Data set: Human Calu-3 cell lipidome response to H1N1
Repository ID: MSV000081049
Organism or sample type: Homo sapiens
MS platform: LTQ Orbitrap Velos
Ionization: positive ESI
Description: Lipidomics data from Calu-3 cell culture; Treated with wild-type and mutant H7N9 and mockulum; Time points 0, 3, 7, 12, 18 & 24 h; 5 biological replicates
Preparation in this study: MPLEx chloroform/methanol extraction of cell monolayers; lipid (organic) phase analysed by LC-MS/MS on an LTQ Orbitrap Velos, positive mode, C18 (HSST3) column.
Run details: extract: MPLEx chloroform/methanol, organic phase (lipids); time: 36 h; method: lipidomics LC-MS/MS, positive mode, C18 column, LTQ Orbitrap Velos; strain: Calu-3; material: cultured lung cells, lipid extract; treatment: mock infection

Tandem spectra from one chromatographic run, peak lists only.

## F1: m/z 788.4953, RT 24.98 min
  184.0462, 100
  504.1590, 14
  510.6099, 14
  532.3331, 20
  570.3835, 20
  633.6262, 11
  690.5748, 23
  700.6034, 21
  728.3739, 22
  729.7556, 30
  732.5670, 10
  737.3972, 13
  744.3602, 12
  758.2991, 13
  760.6017, 13
  770.5293, 50
  771.4945, 25
  780.0392, 17

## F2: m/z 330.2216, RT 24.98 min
  98.9846, 18
  148.0974, 16
  163.0421, 12
  163.8688, 14
  198.7977, 12
  210.0966, 13
  270.2429, 51
  298.2731, 31
  304.9429, 17
  312.3262, 100

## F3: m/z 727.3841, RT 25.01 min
  416.4044, 25
  445.0517, 15
  519.4739, 13
  536.4574, 18
  551.3240, 13
  586.5089, 19
  628.7439, 34
  629.4979, 15
  666.0099, 29
  666.8535, 52
  667.5978, 100
  668.4307, 47
  683.7480, 40
  684.4683, 26
  697.2762, 25
  708.7231, 34
  709.4849, 66
  711.1943, 21

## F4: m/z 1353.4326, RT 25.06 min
  900.6572, 100
  926.7356, 32
  1028.0869, 25
  1048.7251, 54
  1152.0291, 74
  1200.7710, 49
  1274.0771, 81
  1293.9283, 71
  1304.5034, 62
  1309.6737, 31
  1311.0162, 26
  1316.2493, 37
  1321.0748, 25
  1322.3326, 45
  1328.6971, 62
  1335.7598, 91
  1343.8303, 21
  1347.8645, 53

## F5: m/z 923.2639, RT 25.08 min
  299.0255, 1
  304.9401, 1
  315.0566, 3
  333.0669, 2
  415.1117, 1
  415.1414, 1
  437.0340, 3
  477.0653, 37
  493.0963, 100
  495.0758, 2
  511.1062, 9
  671.1354, 2
  923.2632, 39

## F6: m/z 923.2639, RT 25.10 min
  314.9933, 1
  477.0665, 13
  493.0865, 100
  494.2269, 2
  671.2002, 3
  845.3309, 1

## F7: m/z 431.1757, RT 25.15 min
  98.9842, 4
  147.1168, 6
  148.1199, 6
  161.0361, 100
  162.0395, 40
  179.0466, 42
  180.0499, 17
  225.0072, 22
  226.0106, 10
  243.0179, 14
  244.0210, 7
  311.2942, 7
  312.2982, 5
  319.0491, 5
  320.0527, 8
  375.1113, 5
  376.1153, 19
  414.1671, 3

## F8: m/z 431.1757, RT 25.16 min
  160.9248, 62
  161.9684, 21
  179.0453, 12
  179.9738, 5
  224.9212, 28
  225.9395, 14
  242.9837, 5
  311.2180, 35
  312.1856, 18
  318.9867, 21
  319.9878, 33
  320.9314, 10
  321.9795, 5
  336.1372, 11
  375.1054, 27
  376.0894, 100
  414.2540, 8
  415.2863, 6

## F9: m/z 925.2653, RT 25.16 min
  301.0231, 2
  317.0554, 3
  335.0331, 1
  335.0647, 2
  385.0806, 1
  415.1421, 1
  439.0323, 3
  477.0660, 2
  478.0678, 4
  479.0631, 37
  493.0964, 7
  494.0996, 11
  495.0944, 100
  497.0740, 3
  512.1110, 1
  513.1045, 9
  673.1315, 1
  925.2621, 42

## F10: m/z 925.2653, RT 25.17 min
  317.0911, 1
  439.0410, 1
  477.0801, 4
  478.1610, 4
  479.1303, 14
  493.1139, 30
  494.1405, 34
  495.1017, 100
  496.1290, 2
  672.2820, 1
  673.1906, 4
  847.3779, 2

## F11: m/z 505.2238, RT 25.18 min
  220.9915, 14
  231.0759, 7
  236.9767, 13
  379.2689, 6
  403.3475, 9
  417.2334, 7
  431.0505, 7
  443.3070, 15
  444.2545, 72
  445.3207, 32
  446.1774, 8
  447.3713, 18
  461.3552, 25
  462.3198, 100
  483.9415, 7
  487.3402, 53
  489.0414, 7
  496.6017, 6

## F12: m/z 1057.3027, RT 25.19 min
  161.0361, 5
  177.0310, 3
  359.0102, 3
  359.0802, 4
  393.0154, 3
  415.1431, 20
  429.1585, 4
  477.0885, 3
  515.0078, 4
  571.0703, 8
  611.1013, 24
  625.1168, 6
  627.1321, 19
  645.1431, 40
  655.1384, 3
  805.1715, 21
  979.3127, 4
  1057.3004, 100

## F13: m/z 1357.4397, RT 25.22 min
  819.5228, 50
  891.4763, 89
  1045.6979, 72
  1074.3660, 45
  1075.6304, 66
  1209.1129, 43
  1249.7162, 54
  1269.8026, 67
  1278.0178, 57
  1294.3361, 87
  1295.6537, 74
  1296.6841, 100
  1298.0498, 47
  1313.5563, 73
  1322.4197, 72
  1323.8774, 57
  1339.3557, 43
  1343.8163, 58

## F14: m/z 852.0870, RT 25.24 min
  184.0761, 8
  331.1091, 7
  421.3195, 9
  422.2962, 15
  449.2802, 7
  563.4200, 8
  651.3719, 8
  668.6556, 9
  749.2776, 9
  753.6572, 6
  765.4214, 6
  791.2715, 6
  792.8730, 30
  807.8710, 15
  809.9862, 14
  833.1156, 8
  833.7484, 15
  835.0540, 100

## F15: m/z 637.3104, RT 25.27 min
  147.1168, 2
  165.0310, 4
  184.0730, 1
  189.1637, 1
  241.0624, 2
  260.9924, 1
  297.1249, 3
  337.0235, 4
  353.1877, 23
  363.1726, 1
  393.0862, 16
  449.1487, 2
  469.1169, 2
  525.1732, 8
  525.2374, 3
  581.2258, 15
  581.2993, 12
  637.3016, 100

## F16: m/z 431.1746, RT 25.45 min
  160.9962, 63
  178.9740, 12
  208.8575, 6
  210.9551, 2
  224.9567, 37
  243.0239, 5
  255.1123, 8
  279.1152, 5
  311.2528, 48
  312.2538, 15
  318.9478, 66
  320.8401, 74
  335.2481, 14
  343.0514, 7
  357.1881, 3
  375.0568, 100
  413.2908, 7
  431.1811, 68

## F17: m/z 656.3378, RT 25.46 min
  339.0725, 5
  476.8510, 9
  509.5128, 6
  510.2968, 6
  540.3671, 6
  550.5176, 7
  553.2305, 8
  559.3708, 5
  575.7487, 6
  595.3591, 8
  597.2239, 6
  600.3907, 14
  604.3287, 6
  620.2964, 7
  629.1404, 10
  638.2172, 31
  639.5480, 100
  640.2684, 8

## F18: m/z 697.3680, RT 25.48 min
  267.0511, 2
  441.4131, 4
  516.9020, 2
  525.9916, 2
  577.5568, 2
  594.3262, 2
  599.5643, 16
  612.4233, 3
  616.5576, 2
  635.8217, 2
  637.3257, 100
  638.3370, 9
  654.3704, 6
  655.2346, 2
  666.8069, 2
  678.4572, 2
  679.3775, 12
  683.3419, 2

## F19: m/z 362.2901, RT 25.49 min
  287.8857, 69
  307.1103, 100
  327.3527, 73

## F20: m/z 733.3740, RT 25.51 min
  183.9936, 100
  281.2988, 5
  366.2289, 5
  547.5833, 16
  608.7585, 6
  630.2969, 5
  670.8422, 7
  673.6154, 11
  675.0895, 13
  677.3999, 4
  691.0691, 6
  700.4648, 4
  703.9930, 7
  704.8185, 6
  714.5758, 26
  715.3848, 17
  716.3301, 6
  717.4185, 4

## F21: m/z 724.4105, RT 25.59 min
  431.5229, 21
  493.5553, 21
  585.5477, 22
  600.6436, 65
  625.5465, 39
  626.5613, 37
  639.1143, 28
  650.5471, 21
  663.6371, 52
  665.6410, 25
  666.5168, 61
  680.0502, 40
  680.7330, 19
  696.6113, 37
  706.0658, 100
  706.9103, 51
  707.6243, 42
  721.1757, 20

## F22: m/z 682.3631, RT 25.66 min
  191.1452, 28
  391.3279, 26
  453.6860, 24
  483.3387, 21
  488.4289, 24
  538.7753, 27
  549.4563, 21
  552.5641, 31
  576.8797, 22
  607.6887, 29
  641.7411, 53
  646.3576, 36
  653.4395, 26
  664.0322, 100
  664.8259, 27
  665.6375, 27
  673.6556, 62
  679.9302, 21

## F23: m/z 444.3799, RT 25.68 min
  188.0269, 7
  191.1376, 4
  199.0518, 4
  251.0635, 4
  257.2722, 8
  284.2809, 4
  304.1246, 4
  306.1856, 9
  311.3482, 100
  312.1867, 7
  338.1315, 4
  357.3775, 5
  381.1703, 5
  385.2963, 7
  399.4352, 6
  427.2651, 25
  428.1627, 7
  429.0040, 5

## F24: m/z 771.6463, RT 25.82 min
  184.0515, 71
  489.3773, 16
  497.4248, 14
  543.5634, 16
  547.4555, 13
  565.0522, 14
  617.4140, 15
  711.4613, 17
  712.5538, 67
  715.3739, 20
  727.6381, 23
  735.4972, 17
  738.4153, 15
  739.1434, 15
  739.7524, 34
  753.7024, 100
  754.6395, 77
  763.1951, 13

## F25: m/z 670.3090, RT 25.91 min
  311.2964, 6
  369.2613, 8
  370.1818, 10
  536.5094, 6
  551.8697, 6
  557.1993, 8
  558.2523, 7
  571.4132, 9
  609.6963, 11
  610.5705, 7
  613.3136, 28
  614.3099, 100
  626.0805, 8
  627.4454, 6
  649.4598, 5
  651.6747, 8
  653.1320, 15
  664.8101, 6

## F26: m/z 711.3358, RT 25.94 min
  416.0770, 15
  442.2517, 17
  522.6366, 15
  592.0219, 20
  613.5019, 19
  626.0969, 26
  643.7649, 14
  650.8617, 41
  653.3375, 14
  666.5411, 36
  667.4302, 20
  668.4437, 25
  678.6156, 15
  683.5641, 14
  692.6644, 100
  693.6628, 62
  694.3906, 14
  704.4615, 13

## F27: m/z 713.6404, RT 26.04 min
  265.1661, 4
  321.2111, 6
  377.1973, 14
  422.3943, 6
  500.2870, 4
  584.3782, 10
  593.7396, 5
  615.6101, 5
  640.3645, 24
  650.3253, 5
  651.2725, 4
  653.3534, 10
  655.5586, 10
  669.4404, 4
  671.3136, 4
  678.4801, 7
  695.3057, 22
  696.4089, 100

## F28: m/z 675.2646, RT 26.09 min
  184.0730, 7
  407.1411, 100
  469.1516, 3
  563.2111, 6
  619.2734, 1

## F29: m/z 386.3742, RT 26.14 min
  95.0857, 2
  106.8897, 1
  119.0855, 8
  176.8885, 1
  216.9096, 1
  311.3168, 2
  324.3257, 9
  325.3296, 19
  326.3326, 100
  333.0415, 1
  355.3040, 7
  369.3112, 2

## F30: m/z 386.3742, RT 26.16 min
  187.1816, 3
  225.2060, 4
  255.0849, 7
  281.0226, 3
  298.3259, 3
  299.1276, 3
  326.3665, 100
  327.2455, 5
  329.9083, 3
  331.0856, 7
  342.1984, 4
  343.0153, 3
  345.1737, 8
  355.3466, 7
  357.3908, 3
  369.3129, 52
  370.3161, 12
  377.8408, 3

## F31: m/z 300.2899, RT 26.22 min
  109.1029, 13
  129.1193, 14
  146.0623, 12
  196.9493, 15
  226.0676, 14
  254.2869, 29
  258.8996, 22
  258.9977, 24
  259.2457, 14
  265.3341, 15
  270.2774, 79
  276.9714, 16
  282.2787, 100
  283.2612, 13

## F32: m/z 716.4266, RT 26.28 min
  164.9697, 6
  191.0497, 8
  207.1291, 68
  285.2815, 8
  410.2331, 100
  508.3305, 18
  509.1371, 40
  510.1694, 64
  511.0870, 24
  547.1273, 6
  548.1698, 77
  604.3846, 23
  655.7981, 6
  657.1135, 19
  658.5106, 9
  659.3788, 7
  660.4395, 64
  698.5112, 6

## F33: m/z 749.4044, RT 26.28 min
  97.0761, 34
  104.1074, 1
  124.9998, 2
  184.0731, 100
  185.0767, 11
  186.0773, 3

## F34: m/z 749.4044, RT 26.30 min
  184.0043, 100
  184.9899, 8
  478.9407, 3
  479.7713, 3
  510.5324, 3
  530.3162, 3
  625.7094, 6
  651.5325, 4
  673.1058, 3
  686.6219, 4
  689.3943, 11
  690.3440, 10
  705.3838, 8
  715.1483, 3
  727.9263, 3
  730.5203, 12
  731.4554, 13
  732.2947, 4

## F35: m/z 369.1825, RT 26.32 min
  147.0795, 20
  179.1863, 2
  180.9715, 53
  207.0637, 2
  243.2230, 2
  281.0487, 100
  299.1332, 4
  307.2739, 3
  309.2276, 43
  310.1829, 5
  311.1635, 2
  313.1670, 6
  327.0621, 34
  328.1981, 2
  333.2000, 2
  339.1324, 2
  351.3846, 13
  352.3795, 2

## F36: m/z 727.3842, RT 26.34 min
  415.1717, 11
  438.8039, 20
  624.0494, 12
  628.5566, 32
  642.4083, 14
  652.7517, 16
  666.6805, 18
  667.5436, 100
  669.0404, 41
  683.3433, 11
  685.5880, 13
  688.4600, 16
  691.3828, 13
  699.4762, 11
  701.0581, 10
  708.5002, 24
  709.6028, 55
  714.6442, 17

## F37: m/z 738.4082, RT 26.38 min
  213.1340, 3
  494.3921, 2
  495.2546, 2
  496.2193, 2
  530.3063, 4
  532.3586, 4
  545.3099, 2
  547.5116, 4
  548.3105, 100
  549.3780, 3
  680.5314, 5
  681.4469, 3
  682.4332, 3
  694.4978, 3
  695.4841, 6
  696.4099, 2
  720.4055, 2
  722.5682, 4

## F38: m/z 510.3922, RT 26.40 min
  104.0632, 44
  167.9478, 5
  183.9523, 7
  239.0472, 3
  240.0689, 3
  241.1037, 4
  248.1783, 2
  338.3857, 5
  369.3749, 100
  391.4205, 3
  433.4019, 5
  449.2425, 47
  450.0926, 4
  451.4081, 20
  452.0726, 17
  492.3573, 33
  493.3729, 23
  501.7784, 3

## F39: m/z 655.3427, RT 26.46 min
  267.1810, 4
  339.1601, 6
  369.0692, 7
  380.3299, 4
  381.1348, 8
  413.3936, 4
  447.2715, 5
  448.6917, 6
  477.1431, 7
  535.3517, 4
  543.2168, 7
  594.3066, 5
  595.3759, 4
  598.2899, 5
  599.2618, 100
  611.5327, 4
  636.3929, 7
  637.2488, 12

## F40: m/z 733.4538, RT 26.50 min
  124.8581, 1
  124.9996, 1
  135.0806, 3
  163.1437, 1
  184.0730, 100
  185.0767, 12
  191.1425, 7
  282.2433, 1
  311.9836, 1
  323.3438, 1
  358.7593, 1
  369.3259, 1
  408.2479, 1
  416.1678, 1
  419.3459, 1
  545.4323, 3
  698.4027, 1

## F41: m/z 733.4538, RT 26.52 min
  183.9920, 100
  477.3163, 13
  489.2696, 7
  509.5047, 20
  512.6123, 5
  545.4481, 21
  547.4285, 6
  562.3214, 10
  648.1415, 5
  656.4995, 6
  673.0576, 8
  689.2816, 14
  695.2806, 5
  701.0480, 48
  702.3783, 7
  703.4266, 12
  715.4929, 21
  719.0753, 6

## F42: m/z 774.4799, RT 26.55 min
  183.9845, 100
  184.9633, 5
  462.2207, 3
  510.3818, 3
  669.1195, 3
  671.3660, 4
  676.6611, 3
  689.0613, 4
  714.6049, 7
  715.5387, 5
  716.2268, 9
  718.4742, 3
  731.6385, 5
  743.8756, 3
  756.4786, 16
  757.3406, 4
  759.1595, 2
  774.4738, 56

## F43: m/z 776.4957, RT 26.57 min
  184.0269, 100
  185.1023, 12
  588.4460, 24
  591.5613, 34
  605.9825, 15
  618.5334, 41
  655.8462, 12
  692.6379, 17
  700.4972, 12
  713.1696, 9
  716.4001, 11
  718.4498, 30
  740.4814, 12
  744.6619, 15
  749.4467, 10
  758.5865, 48
  759.6310, 24
  771.4745, 9

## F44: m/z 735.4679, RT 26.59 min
  184.0511, 65
  185.0354, 9
  349.2750, 7
  418.3011, 20
  494.2194, 100
  510.6182, 7
  513.9398, 7
  589.6917, 9
  650.5071, 12
  672.3735, 9
  675.5542, 7
  676.5208, 8
  677.6324, 8
  680.3877, 8
  699.2600, 11
  716.2684, 9
  717.4926, 26
  733.5336, 7

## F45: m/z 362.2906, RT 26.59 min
  104.9918, 19
  126.1435, 18
  133.9138, 20
  133.9942, 55
  148.9781, 21
  193.7785, 18
  203.1503, 19
  323.8010, 19
  360.2554, 100

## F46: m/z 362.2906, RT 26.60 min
  125.1683, 20
  155.1223, 100
  156.0824, 11
  157.1460, 23
  171.1637, 26
  176.2229, 19
  185.1887, 10
  186.1782, 63
  187.1633, 43
  203.1655, 16
  302.1554, 19
  304.2289, 8
  318.3304, 9
  320.3892, 14
  321.1389, 9
  327.2229, 11
  344.2341, 66
  345.3011, 40

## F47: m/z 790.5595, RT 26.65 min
  184.1194, 26
  350.1601, 10
  498.8270, 6
  554.2978, 24
  572.3495, 25
  591.5143, 8
  601.4555, 6
  605.5741, 100
  606.3795, 6
  649.5742, 9
  692.7111, 12
  727.6414, 23
  731.5841, 55
  734.4733, 10
  754.5461, 9
  772.7152, 58
  773.7311, 16
  779.1857, 8

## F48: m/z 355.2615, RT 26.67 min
  104.0991, 16
  175.1093, 12
  176.1212, 18
  199.0945, 19
  242.9227, 14
  255.1688, 9
  260.9723, 9
  266.9807, 100
  280.2097, 12
  281.3297, 92
  282.9305, 10
  294.1918, 9
  295.2554, 16
  299.0908, 10
  311.3272, 11
  319.2086, 11
  336.6585, 15
  337.2776, 69

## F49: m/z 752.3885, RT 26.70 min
  135.0801, 4
  149.0958, 3
  184.0727, 5
  191.1426, 13
  213.1244, 25
  506.1887, 11
  530.2666, 2
  532.2036, 38
  534.2578, 2
  562.2506, 54
  563.2542, 8
  638.2518, 2
  664.3323, 3
  696.3223, 4
  720.3969, 5
  722.3397, 100
  724.3884, 2
  752.3859, 27

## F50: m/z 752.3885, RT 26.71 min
  213.0807, 1
  546.2902, 3
  562.2253, 21
  563.0856, 1
  653.5872, 4
  654.6510, 1
  693.5729, 2
  696.4651, 5
  708.1509, 1
  720.2360, 1
  722.4166, 7
  724.3854, 1
  733.6317, 3
  734.5422, 3
  735.3739, 1
  736.4871, 1
  737.4806, 4
  752.3788, 100

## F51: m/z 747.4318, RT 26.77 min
  183.9771, 100
  185.0416, 2
  490.9869, 3
  529.1373, 1
  547.4089, 3
  605.5802, 2
  606.5484, 2
  648.8173, 1
  686.4756, 2
  687.4088, 5
  703.2228, 4
  704.6730, 2
  711.4738, 2
  719.9109, 1
  728.5582, 5
  729.5344, 9
  730.4125, 2
  731.0355, 2

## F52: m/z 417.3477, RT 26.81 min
  138.1017, 27
  166.1206, 9
  190.1203, 13
  196.1692, 15
  218.0778, 30
  236.0963, 10
  252.1526, 26
  262.2236, 11
  266.2611, 18
  280.1900, 12
  292.1438, 18
  300.1652, 11
  307.2001, 9
  317.2224, 63
  318.2388, 32
  320.3358, 53
  335.2602, 68
  399.2885, 100

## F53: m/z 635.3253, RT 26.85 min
  219.0265, 12
  241.1506, 19
  383.4406, 6
  417.2084, 6
  467.3184, 15
  500.1972, 6
  503.5890, 6
  504.9330, 11
  523.2357, 45
  549.3204, 7
  555.2587, 6
  563.3862, 6
  573.3015, 8
  575.4606, 10
  578.5208, 18
  579.3184, 100
  591.0275, 7
  617.2333, 10

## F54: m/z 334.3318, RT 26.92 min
  180.1976, 6
  198.0935, 10
  215.2173, 5
  233.2473, 11
  241.8000, 10
  250.2356, 9
  260.2169, 11
  274.1064, 19
  278.2250, 7
  285.2911, 6
  287.9779, 9
  290.1355, 14
  292.1976, 18
  293.1730, 23
  299.3564, 12
  306.1348, 10
  316.2158, 80
  317.2941, 100

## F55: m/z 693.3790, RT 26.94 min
  104.1068, 6
  114.8526, 2
  124.9999, 4
  184.0729, 100
  185.0764, 10
  192.0804, 2
  193.1330, 7
  211.0935, 3
  213.1236, 4
  274.0094, 2
  407.7805, 2
  417.4558, 2
  437.2070, 3
  437.2612, 3
  504.2461, 16
  505.3604, 4
  523.4119, 3
  633.3079, 12

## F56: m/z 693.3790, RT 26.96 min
  184.0177, 47
  225.7555, 15
  227.0575, 26
  437.1679, 58
  453.2113, 15
  462.3851, 24
  483.5039, 23
  504.3601, 29
  505.3623, 100
  563.7995, 13
  629.6752, 15
  633.0309, 18
  634.7378, 16
  637.5037, 16
  648.5460, 14
  651.2245, 17
  675.1339, 95
  676.2130, 23

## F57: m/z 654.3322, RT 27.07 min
  309.2870, 8
  311.2393, 21
  404.4509, 9
  414.2658, 8
  466.1164, 10
  519.4344, 8
  542.0440, 12
  550.3575, 15
  569.4949, 12
  577.5806, 12
  594.4045, 27
  595.3028, 7
  597.3873, 16
  598.2869, 100
  618.8273, 9
  623.9977, 8
  636.2523, 48
  637.4401, 70

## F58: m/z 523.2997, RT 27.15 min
  114.9928, 1
  117.0095, 11
  193.0491, 9
  195.1240, 1
  221.0821, 9
  233.1464, 1
  247.1713, 2
  297.1752, 2
  309.1256, 7
  311.1379, 2
  323.2195, 1
  325.1770, 39
  399.8423, 2
  401.1930, 100
  445.3128, 3
  504.5839, 2
  505.3365, 6

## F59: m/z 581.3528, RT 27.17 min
  112.0266, 2
  147.1163, 5
  184.0729, 20
  239.0455, 6
  246.2713, 3
  295.1089, 5
  337.0229, 34
  393.0853, 54
  396.3563, 6
  413.0574, 2
  440.6806, 2
  469.1178, 20
  477.7251, 2
  525.1791, 100
  525.4718, 2
  526.1793, 4
  577.6878, 2

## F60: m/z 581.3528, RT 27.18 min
  184.0094, 5
  393.0293, 3
  396.3528, 4
  469.1560, 2
  476.1106, 2
  505.2584, 4
  520.6172, 3
  521.2781, 10
  522.3275, 2
  523.4497, 4
  525.1571, 100
  526.1429, 17
  551.8557, 2
  562.7700, 4
  563.3733, 35
  564.3672, 5
  565.2729, 3
  572.8931, 3
